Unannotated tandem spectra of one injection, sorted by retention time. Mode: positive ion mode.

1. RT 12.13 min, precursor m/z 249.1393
65.0395[7]
67.0537[21]
79.0544[6]
81.0336[6]
81.0692[9]
83.0489[100]
91.0560[18]
93.0695[18]
95.0490[14]
97.0290[5]
105.0692[12]
107.0857[6]
111.0434[23]
119.0849[22]
122.1182[5]
123.0765[4]
129.0692[8]
131.0872[5]
132.0911[6]
133.0688[4]
134.0691[5]
135.0758[6]
135.1011[5]
137.0929[6]
143.0828[4]
147.0812[12]
149.0966[7]
151.0751[5]

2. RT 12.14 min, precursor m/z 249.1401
67.0542[6]
83.0486[100]
91.0566[15]
93.0317[5]
93.0666[8]
95.0489[7]
95.0845[10]
105.0681[13]
107.0451[6]
107.0843[8]
109.0612[8]
109.0985[5]
111.0408[21]
119.0863[32]
121.0630[11]
121.1194[5]
123.0790[6]
128.0636[5]
131.0831[9]
133.1027[6]
143.0870[10]
145.0983[5]
147.0800[12]
149.0930[12]
159.0825[5]

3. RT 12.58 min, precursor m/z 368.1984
83.0496[15]
83.0789[6]
93.0687[11]
95.0845[7]
107.0464[7]
107.0823[15]
119.0922[9]
123.0799[6]
125.0560[9]
131.0853[12]
133.1004[19]
137.0779[8]
145.0972[15]
151.0732[16]
159.1173[6]
167.1053[9]
173.0980[10]
173.1308[6]
185.1288[11]
187.1490[6]
203.1364[7]
213.1352[12]
231.1377[100]
232.1456[11]
249.1482[91]
250.1527[18]
251.1571[6]
291.1577[6]

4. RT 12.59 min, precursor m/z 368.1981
81.0695[5]
83.0495[11]
91.0532[4]
93.0714[6]
107.0857[10]
121.0627[4]
121.1025[4]
133.1029[13]
137.0600[8]
145.0990[12]
151.0762[12]
167.1072[5]
171.1174[6]
185.1327[8]
189.0875[4]
203.1456[11]
213.1297[15]
231.1381[74]
232.1465[16]
249.1487[100]
250.1505[19]
291.1522[8]

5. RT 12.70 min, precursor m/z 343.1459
69.0685[22]
83.0864[20]
95.0855[100]
171.0816[11]
173.0623[17]
185.0947[23]
187.0744[16]
195.0785[23]
199.0732[22]
201.0543[23]
203.0686[14]
209.0946[20]
213.0903[55]
214.0954[11]
215.0703[62]
223.0786[12]
227.0771[18]
236.1088[13]
241.0833[45]
243.0662[34]
251.1422[64]
252.1409[13]
255.1017[12]
269.1488[18]
279.1404[28]
297.1429[39]
325.1397[69]
326.1416[16]

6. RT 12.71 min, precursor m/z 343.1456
69.0691[29]
83.0850[15]
95.0859[100]
96.0883[14]
173.0596[24]
185.0974[27]
187.0749[23]
195.0790[19]
199.0755[48]
201.0539[34]
209.0963[25]
213.0925[56]
214.0961[14]
215.0705[74]
223.1120[13]
227.0736[26]
227.1042[20]
231.0670[14]
241.0869[41]
243.0682[26]
251.1442[69]
269.1516[15]
279.1334[25]
280.1441[16]
297.1480[48]
298.1546[14]
325.1404[60]
326.1458[19]

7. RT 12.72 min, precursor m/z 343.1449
69.0697[43]
83.0851[22]
95.0849[100]
173.0601[19]
185.0968[16]
187.0757[23]
195.0825[26]
199.0745[29]
201.0548[23]
209.0961[17]
213.0888[67]
215.0701[82]
223.0749[16]
223.1051[12]
227.0684[28]
227.1074[15]
231.0696[15]
241.0870[50]
243.0651[30]
251.1429[69]
252.1475[10]
269.0863[11]
269.1482[11]
279.1415[25]
297.1469[47]
298.1499[14]
325.1427[66]
326.1407[15]

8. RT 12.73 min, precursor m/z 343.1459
69.0695[35]
83.0850[16]
95.0851[100]
173.0623[19]
183.0813[13]
185.0932[35]
187.0767[24]
195.0810[24]
199.0759[38]
201.0523[30]
203.0701[16]
209.0937[21]
213.0907[77]
214.0905[14]
215.0711[67]
227.0681[23]
227.0980[21]
229.0828[13]
241.0854[41]
243.0618[37]
251.1419[86]
255.0967[18]
269.0771[13]
269.1448[16]
279.1382[34]
297.1503[43]
325.1409[79]
326.1443[18]

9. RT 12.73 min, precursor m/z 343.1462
69.0701[19]
83.0860[23]
95.0853[100]
173.0588[28]
185.0952[19]
187.0754[13]
195.0781[30]
199.0766[31]
201.0533[38]
209.0946[16]
213.0916[66]
214.0916[15]
215.0699[82]
227.0724[23]
227.0981[22]
231.0612[12]
237.1257[12]
241.0842[51]
243.0667[38]
251.1422[85]
252.1468[15]
269.1525[13]
279.1391[24]
280.1365[11]
297.1485[56]
307.1300[15]
325.1414[80]
326.1454[15]

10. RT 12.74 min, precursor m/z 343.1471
69.0689[48]
83.0866[20]
95.0851[100]
173.0573[31]
185.0972[21]
187.0774[27]
195.0805[26]
199.0752[30]
201.0547[35]
203.0703[18]
209.0966[16]
213.0922[59]
214.0926[12]
215.0709[87]
223.0746[13]
227.0732[28]
229.0856[21]
241.0854[44]
242.0927[14]
243.0668[35]
251.1441[78]
252.1467[20]
255.0672[14]
269.1501[14]
279.1370[42]
297.1501[57]
325.1408[71]
326.1511[14]

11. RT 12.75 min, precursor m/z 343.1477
69.0700[26]
95.0861[100]
96.0893[12]
171.0781[15]
173.0585[19]
185.0949[21]
187.0741[19]
189.0543[11]
195.0830[27]
199.0757[34]
201.0563[24]
203.0701[12]
209.0940[19]
213.0913[67]
214.0926[12]
215.0700[55]
216.0715[13]
223.0772[12]
227.0707[34]
241.0862[45]
243.0640[21]
251.1413[72]
252.1453[13]
269.1508[11]
279.1371[33]
297.1462[54]
298.1497[16]
325.1445[69]

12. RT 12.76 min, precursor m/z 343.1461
69.0712[30]
83.0834[21]
95.0865[96]
96.0874[20]
173.0602[37]
187.0796[21]
195.0800[30]
199.0747[36]
199.1119[19]
201.0532[37]
203.0697[18]
209.0919[23]
213.0547[32]
213.0888[90]
215.0711[100]
223.1121[17]
227.0734[35]
227.1062[32]
229.0853[22]
241.0841[51]
243.0642[33]
251.1407[70]
259.0584[17]
269.1537[21]
279.1362[47]
297.1457[67]
325.1440[68]
326.1474[27]

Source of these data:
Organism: Eremophila humilis
MS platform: micrOTOF-Q II
Run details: setting: eremean; phylogenetic clade: h10; material: leaf extract
Project: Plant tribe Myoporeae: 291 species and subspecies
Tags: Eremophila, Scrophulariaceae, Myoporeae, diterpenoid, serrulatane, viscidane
